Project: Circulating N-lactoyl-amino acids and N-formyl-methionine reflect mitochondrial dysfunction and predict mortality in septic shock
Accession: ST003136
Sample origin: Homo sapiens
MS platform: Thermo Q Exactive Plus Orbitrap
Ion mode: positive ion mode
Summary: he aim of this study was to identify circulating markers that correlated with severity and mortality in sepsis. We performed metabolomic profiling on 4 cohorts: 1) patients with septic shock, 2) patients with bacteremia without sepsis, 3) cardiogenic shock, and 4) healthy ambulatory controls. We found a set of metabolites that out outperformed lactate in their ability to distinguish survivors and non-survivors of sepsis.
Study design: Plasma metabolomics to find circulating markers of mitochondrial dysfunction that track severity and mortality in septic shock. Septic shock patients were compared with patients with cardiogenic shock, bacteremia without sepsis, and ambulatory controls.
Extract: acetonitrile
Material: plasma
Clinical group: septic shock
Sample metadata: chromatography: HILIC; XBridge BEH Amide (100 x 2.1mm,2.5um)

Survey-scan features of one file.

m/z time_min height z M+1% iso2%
385.206 4.22 1.5e5 - - -
760.484 4.22 1.5e5 - - -
423.162 4.22 1.0e5 - - -
422.253 4.22 1.0e5 - - -
173.092 4.22 8.8e4 - - -
203.139 4.22 8.3e4 - - -
216.123 4.22 7.6e4 - - -
360.220 4.22 7.5e4 - - -
577.224 4.22 6.8e4 - - -
787.315 4.22 6.7e4 - - -
176.066 4.24 7.0e5 - - -
407.188 4.24 6.4e5 - - -
263.102 4.24 6.3e5 1 14 -
504.114 4.24 5.9e5 - - -
341.180 4.24 5.6e5 - - -
520.128 4.24 3.6e5 1 28 32
642.384 4.24 2.4e5 1 36 -
806.568 4.24 1.3e5 - - -
135.003 4.24 1.2e5 - - -
245.092 4.24 1.0e5 - - -
234.024 4.24 8.6e4 - - -
305.182 4.24 8.1e4 - - -
188.092 4.24 6.8e4 - - -
572.269 4.24 6.2e4 - - -
470.311 4.24 6.2e4 - - -
834.598 4.24 5.7e4 - - -
630.347 4.24 5.0e4 - - -
620.400 4.26 8.8e5 1 31 7
273.048 4.26 8.1e5 1 11 8
86.099 4.26 3.8e5 - - -
150.077 4.26 2.1e5 - - -
146.118 4.26 1.9e5 - - -
479.202 4.26 1.6e5 1 27 -
379.136 4.26 1.5e5 - - -
521.213 4.26 1.4e5 - - -
235.092 4.26 1.3e5 - - -
176.139 4.26 1.0e5 - - -
165.063 4.26 7.9e4 - - -
399.233 4.26 5.5e4 - - -
667.275 4.28 6.5e5 1 33 8
366.187 4.28 4.4e5 - - -
640.368 4.28 4.2e5 1 41 -
580.144 4.28 2.7e5 1 29 -
277.104 4.28 2.6e5 1 16 -
212.103 4.28 2.5e5 - - -
103.050 4.28 2.1e5 - - -
255.122 4.28 2.1e5 - - -
176.029 4.28 1.8e5 - - -
218.139 4.28 1.1e5 - - -
237.112 4.28 9.6e4 - - -
123.079 4.28 8.5e4 - - -
190.107 4.28 8.1e4 - - -
195.102 4.28 4.8e4 - - -
190.155 4.30 6.1e5 - - -
246.091 4.30 4.8e5 1 12 -
295.151 4.30 3.7e5 - - -
283.032 4.30 1.6e5 - - -
477.150 4.30 1.0e5 - - -
132.066 4.30 9.3e4 - - -
355.207 4.30 8.4e4 - - -
192.102 4.30 6.3e4 - - -
167.093 4.30 5.9e4 - - -
293.078 4.30 4.8e4 - - -
582.126 4.32 7.9e5 1 18 9
594.233 4.32 7.6e5 1 33 -
115.087 4.32 6.4e5 - - -
230.139 4.32 5.9e5 1 10 -
577.185 4.32 5.0e5 1 28 -
598.088 4.32 4.8e5 1 26 -
604.108 4.32 2.9e5 - - -
638.353 4.32 2.3e5 1 41 -
574.136 4.32 1.9e5 1 32 -
311.181 4.32 1.7e5 - - -
209.056 4.32 1.3e5 - - -
90.055 4.32 1.2e5 - - -
514.173 4.32 9.5e4 - - -
414.054 4.32 9.1e4 - - -
273.169 4.32 8.2e4 - - -
183.076 4.32 8.1e4 - - -
809.287 4.32 7.4e4 - - -
237.148 4.32 7.0e4 - - -
155.045 4.32 6.9e4 - - -
103.039 4.32 6.7e4 - - -
559.265 4.32 6.6e4 - - -
620.068 4.32 5.6e4 - - -
614.062 4.32 5.2e4 - - -
255.159 4.32 5.0e4 - - -
275.110 4.34 9.9e5 1 10 -
503.114 4.34 9.5e5 - - -
245.077 4.34 3.4e5 1 11 -
289.040 4.34 2.0e5 - - -
396.043 4.34 1.5e5 - - -
519.088 4.34 1.5e5 - - -
546.254 4.34 1.4e5 - - -
191.114 4.34 1.1e5 - - -
207.123 4.34 1.0e5 - - -
235.117 4.34 9.8e4 - - -
291.084 4.34 9.6e4 - - -
263.139 4.34 9.5e4 - - -
227.087 4.34 7.5e4 - - -
374.035 4.34 6.8e4 - - -
224.101 4.34 5.3e4 - - -
581.123 4.34 5.2e4 - - -
203.116 4.34 5.0e4 - - -
97.076 4.34 4.9e4 - - -
199.180 4.34 4.9e4 - - -
125.004 4.34 4.7e4 - - -
126.012 4.34 4.4e4 - - -
142.086 4.36 5.8e5 - - -
336.105 4.36 3.1e5 - - -
606.348 4.36 2.8e5 1 30 -
138.091 4.36 2.0e5 - - -
639.384 4.36 1.7e5 - - -
160.043 4.36 1.1e5 - - -
155.042 4.36 8.8e4 - - -
352.079 4.36 8.0e4 - - -
644.340 4.36 7.8e4 - - -
137.083 4.36 7.6e4 - - -
682.402 4.36 7.0e4 - - -
551.209 4.36 6.6e4 - - -
612.336 4.36 6.0e4 - - -
838.349 4.36 5.6e4 - - -
144.085 4.36 5.5e4 - - -
231.084 4.38 8.7e5 - - -
226.128 4.38 2.5e5 - - -
189.073 4.38 2.4e5 - - -
163.096 4.38 2.1e5 - - -
258.073 4.38 1.7e5 - - -
632.400 4.38 1.6e5 1 31 -
637.353 4.38 1.4e5 - - -
385.310 4.38 1.4e5 - - -
159.113 4.38 1.3e5 - - -
615.373 4.38 1.3e5 - - -
403.320 4.38 1.2e5 - - -
358.087 4.38 1.2e5 - - -
191.091 4.38 9.5e4 - - -
597.363 4.38 7.8e4 - - -
288.180 4.38 7.6e4 - - -
247.106 4.38 6.0e4 - - -
543.280 4.38 4.9e4 - - -
87.044 4.38 4.8e4 - - -
355.263 4.38 4.6e4 - - -
182.079 4.40 8.7e5 - - -
268.090 4.40 5.6e5 1 9 -
293.136 4.40 2.3e5 - - -
616.369 4.40 2.1e5 1 42 -
445.218 4.40 1.7e5 - - -
176.037 4.40 7.5e4 - - -
772.447 4.40 7.5e4 - - -
659.337 4.40 6.3e4 - - -
152.071 4.42 5.4e5 - - -
291.191 4.42 3.8e5 - - -
680.384 4.42 2.2e5 1 39 56
279.134 4.42 1.8e5 - - -
604.332 4.42 1.7e5 1 39 -
164.071 4.42 1.6e5 - - -
274.165 4.42 1.5e5 - - -
284.064 4.42 1.4e5 - - -
340.196 4.42 1.4e5 - - -
685.340 4.42 1.2e5 - - -
134.118 4.42 1.0e5 - - -
746.467 4.42 9.6e4 - - -
165.013 4.42 9.3e4 - - -
237.087 4.42 8.8e4 - - -
344.158 4.42 8.0e4 - - -
653.244 4.42 6.2e4 - - -
201.052 4.42 5.1e4 - - -
329.084 4.42 4.7e4 - - -
221.045 4.44 8.4e5 1 7 -
159.149 4.44 8.0e5 1 10 -
176.066 4.44 6.7e5 1 8 -
80.049 4.44 5.5e5 - - -
88.076 4.44 5.4e5 - - -
337.175 4.44 3.2e5 1 16 -
194.118 4.44 2.7e5 - - -
759.286 4.44 2.6e5 1 57 -
182.081 4.44 2.3e5 - - -
171.113 4.44 2.2e5 - - -
221.092 4.44 2.1e5 - - -
319.165 4.44 1.9e5 - - -
348.238 4.44 1.7e5 - - -
291.120 4.44 1.4e5 - - -
275.123 4.44 1.3e5 - - -
317.149 4.44 1.2e5 - - -
661.341 4.44 1.1e5 - - -
176.092 4.44 1.1e5 - - -
234.024 4.44 1.0e5 - - -
337.142 4.44 9.4e4 - - -
219.134 4.44 8.1e4 - - -
266.105 4.44 8.1e4 - - -
115.075 4.44 8.0e4 - - -
158.081 4.44 7.6e4 - - -
237.019 4.44 7.4e4 - - -
283.122 4.44 7.2e4 - - -
684.394 4.44 6.3e4 - - -
322.176 4.44 5.8e4 - - -
307.122 4.44 5.7e4 - - -
840.363 4.44 5.7e4 - - -
89.035 4.44 4.6e4 - - -
215.139 4.44 4.5e4 - - -
274.201 4.44 4.5e4 - - -
302.121 4.44 4.5e4 - - -
102.091 4.46 5.0e5 - - -
348.104 4.46 4.1e5 - - -
194.079 4.46 3.7e5 - - -
446.311 4.46 2.9e5 1 31 -
656.385 4.46 2.4e5 1 36 -
156.065 4.46 2.3e5 - - -
215.103 4.46 2.2e5 - - -
507.147 4.46 1.9e5 - - -
662.410 4.46 1.4e5 - - -
126.055 4.46 1.3e5 - - -
174.076 4.46 1.1e5 - - -
279.097 4.46 9.3e4 - - -
122.071 4.46 9.1e4 - - -
229.105 4.46 8.4e4 - - -
292.174 4.46 7.4e4 - - -
196.058 4.46 6.9e4 - - -
370.085 4.46 6.8e4 - - -
142.123 4.46 6.4e4 - - -
203.081 4.46 6.1e4 - - -
73.076 4.46 5.5e4 - - -
301.079 4.46 5.3e4 - - -
82.065 4.46 4.5e4 - - -
128.071 4.48 9.5e5 - - -
603.348 4.48 3.1e5 - - -
192.123 4.48 2.8e5 - - -
353.191 4.48 1.7e5 - - -
625.330 4.48 1.6e5 1 34 -
228.178 4.48 1.4e5 - - -
550.304 4.48 1.2e5 - - -
208.094 4.48 9.9e4 - - -
242.113 4.48 6.7e4 - - -
324.080 4.48 6.1e4 - - -
162.112 4.50 7.3e5 - - -
129.102 4.50 6.4e5 - - -
592.369 4.50 6.1e5 1 31 -
222.097 4.50 5.5e5 1 11 -
186.076 4.50 5.0e5 - - -
398.253 4.50 3.8e5 1 20 -
138.055 4.50 3.7e5 - - -
519.191 4.50 2.9e5 1 25 -
295.086 4.50 2.5e5 - - -
277.176 4.50 2.5e5 - - -
162.076 4.50 2.3e5 - - -
206.040 4.50 1.8e5 - - -
765.333 4.50 1.5e5 1 41 -
359.124 4.50 1.1e5 - - -
347.095 4.50 1.1e5 - - -
111.055 4.50 8.2e4 - - -
302.038 4.50 7.0e4 - - -
96.922 4.50 6.8e4 - - -
99.066 4.50 6.3e4 - - -
120.066 4.50 4.8e4 - - -
585.270 4.50 4.8e4 - - -
175.058 4.52 9.9e5 - - -
87.063 4.52 8.1e5 - - -
260.053 4.52 7.3e5 1 11 -
187.058 4.52 3.5e5 - - -
262.038 4.52 2.7e5 - - -
104.071 4.52 2.4e5 - - -
104.992 4.52 1.8e5 - - -
279.031 4.52 1.6e5 - - -
184.037 4.52 1.6e5 - - -
198.087 4.52 1.4e5 - - -
121.040 4.52 1.4e5 - - -
120.102 4.52 1.1e5 - - -
321.078 4.52 9.6e4 - - -
127.087 4.52 9.5e4 - - -
167.081 4.52 9.2e4 - - -
430.161 4.52 9.1e4 - - -
465.169 4.52 8.7e4 - - -
660.394 4.52 7.3e4 - - -
487.149 4.52 6.7e4 - - -
199.001 4.52 5.0e4 - - -
158.117 4.54 9.5e5 1 8 -
132.065 4.54 7.4e5 - - -
194.022 4.54 5.9e5 - - -
148.043 4.54 5.1e5 - - -
204.044 4.54 3.3e5 - - -
151.058 4.54 3.2e5 - - -
85.028 4.54 2.9e5 - - -
154.047 4.54 2.4e5 - - -
144.066 4.54 2.2e5 - - -
580.144 4.54 2.2e5 - - -
295.151 4.54 1.9e5 - - -
574.136 4.54 1.3e5 - - -
189.123 4.54 1.1e5 - - -
334.159 4.54 1.1e5 - - -
396.237 4.54 7.4e4 - - -
95.060 4.54 6.2e4 - - -
176.029 4.54 6.2e4 - - -
102.055 4.56 9.5e5 - - -
105.104 4.56 6.3e5 - - -
654.369 4.56 5.6e5 1 36 -
243.183 4.56 4.2e5 - - -
87.026 4.56 3.6e5 - - -
489.180 4.56 3.5e5 1 32 -
102.037 4.56 3.2e5 - - -
444.295 4.56 2.3e5 1 22 -
685.232 4.56 1.8e5 - - -
261.217 4.56 1.7e5 - - -
148.114 4.56 1.6e5 - - -
200.128 4.56 1.5e5 - - -
151.055 4.56 1.5e5 - - -
627.167 4.56 1.1e5 - - -
72.044 4.56 1.1e5 - - -
590.352 4.56 9.4e4 - - -
625.369 4.56 8.9e4 - - -
106.065 4.56 7.0e4 - - -
166.053 4.56 5.4e4 - - -
418.024 4.58 9.3e5 1 14 -
519.088 4.58 5.6e5 - - -
390.009 4.58 4.2e5 - - -
561.072 4.58 3.2e5 - - -
440.006 4.58 2.9e5 - - -
503.615 4.58 2.7e5 - - -
433.999 4.58 2.3e5 - - -
150.052 4.58 2.0e5 - - -
273.169 4.58 1.3e5 - - -
126.012 4.60 5.7e5 - - -
125.004 4.60 5.6e5 - - -
258.024 4.60 4.9e5 - - -
338.236 4.60 4.2e5 - - -
156.022 4.60 3.1e5 - - -
983.238 4.60 3.0e5 1 88 -
368.048 4.60 1.7e5 - - -
935.318 4.60 1.5e5 - - -
485.123 4.60 1.5e5 - - -
120.281 4.60 1.3e5 - - -
198.525 4.60 1.3e5 - - -
214.089 4.60 7.7e4 - - -
224.114 4.62 8.9e5 - - -
961.257 4.62 8.6e5 1 70 37
84.081 4.62 4.9e5 - - -
227.005 4.62 4.8e5 - - -
732.185 4.62 4.4e5 2 59 -
743.176 4.62 4.1e5 2 90 -
167.027 4.62 4.0e5 - - -
324.058 4.62 3.9e5 - - -
876.167 4.62 3.7e5 1 43 -
184.528 4.62 3.5e5 - - -
502.191 4.62 3.3e5 1 23 -
243.065 4.62 2.3e5 - - -
972.748 4.62 2.2e5 2 78 -
85.088 4.62 2.0e5 - - -
183.033 4.62 2.0e5 - - -
491.113 4.62 1.8e5 - - -
112.021 4.62 1.3e5 - - -
767.348 4.62 1.2e5 - - -
537.184 4.64 7.5e5 - - -
249.181 4.64 4.5e5 - - -
104.102 4.64 3.3e5 - - -
553.206 4.64 3.0e5 - - -
328.139 4.64 1.9e5 - - -
156.011 4.64 1.7e5 - - -
104.120 4.64 1.3e5 - - -
463.805 4.64 1.2e5 - - -
104.091 4.64 1.1e5 - - -
156.042 4.66 9.0e5 - - -
236.162 4.66 8.5e5 - - -
222.183 4.66 2.7e5 - - -
283.163 4.66 2.6e5 - - -
182.025 4.66 1.4e5 - - -
85.040 4.66 1.2e5 - - -
73.088 4.66 7.6e4 - - -
273.121 4.68 4.3e5 - - -
559.165 4.68 1.1e5 - - -
651.509 4.70 9.5e5 2 44 -
91.318 4.70 2.2e5 - - -
628.353 4.70 2.1e5 - - -
88.076 4.72 4.3e5 - - -
202.155 4.72 3.3e5 - - -
129.102 4.72 1.9e5 - - -
98.096 4.72 1.4e5 - - -
970.936 4.72 8.3e4 - - -
73.076 4.72 5.1e4 - - -
177.134 4.74 5.7e5 - - -
104.112 4.74 3.9e5 - - -
91.054 4.74 3.8e5 - - -
178.086 4.74 2.3e5 - - -
803.876 4.74 2.3e5 - - -
91.430 4.74 1.3e5 - - -
179.005 4.76 4.3e5 - - -
251.196 4.76 4.3e5 - - -
258.108 4.76 3.9e5 - - -
274.165 4.76 1.1e5 - - -
124.039 4.76 8.7e4 - - -
103.054 4.76 8.4e4 - - -
200.128 4.76 7.6e4 - - -
115.050 4.76 6.9e4 - - -
392.287 4.76 5.3e4 - - -
91.054 4.78 7.6e5 - - -
95.049 4.78 4.0e5 - - -
126.066 4.78 2.9e5 - - -
118.065 4.78 2.4e5 - - -
201.160 4.78 1.7e5 - - -
121.065 4.78 1.7e5 - - -
183.078 4.78 1.2e5 - - -
116.107 4.78 9.9e4 - - -
